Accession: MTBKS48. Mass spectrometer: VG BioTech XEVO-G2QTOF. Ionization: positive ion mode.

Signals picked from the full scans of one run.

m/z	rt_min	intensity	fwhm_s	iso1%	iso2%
647.127	4.60	6.1e2	3	29	-
137.095	4.60	4.0e2	1	-	-
797.323	4.60	3.9e2	1	-	-
191.144	4.61	8.3e2	3	-	-
209.154	4.61	6.3e2	1	-	-
237.111	4.61	6.1e2	1	-	-
619.287	4.61	3.6e2	1	-	-
133.101	4.61	6.5e2	3	-	-
149.046	4.61	3.6e2	1	-	-
209.157	4.62	5.8e2	1	-	-
128.952	4.62	4.8e2	1	-	-
647.117	4.62	3.7e2	2	-	-
355.119	4.63	3.3e2	1	-	-
702.238	4.63	3.6e2	1	-	-
110.020	4.63	5.7e2	1	-	-
502.167	4.64	3.5e2	2	-	-
130.966	4.64	5.1e2	2	-	-
169.978	4.64	6.5e2	3	-	-
647.141	4.64	3.5e2	1	-	-
355.116	4.64	3.8e2	1	-	-
369.118	4.65	4.9e2	1	-	-
592.185	4.65	6.0e2	2	-	-
208.068	4.65	6.0e2	4	-	-
647.120	4.65	4.7e2	2	-	-
182.986	4.65	4.2e2	1	-	-
127.040	4.65	4.1e2	1	-	-
502.176	4.65	3.7e2	1	-	-
700.224	4.65	3.4e2	1	-	-
557.163	4.65	7.9e2	2	-	-
351.106	4.66	5.6e2	2	-	-
631.142	4.66	3.7e2	3	-	-
467.094	4.66	8.0e2	2	25	-
592.166	4.66	4.4e2	1	-	-
467.102	4.66	5.2e2	2	-	-
182.983	4.66	4.7e2	1	-	-
559.151	4.66	3.7e2	1	-	-
127.037	4.66	3.3e2	1	-	-
148.076	4.66	4.2e2	1	-	-
110.020	4.67	4.6e2	3	-	-
369.107	4.67	3.7e2	1	-	-
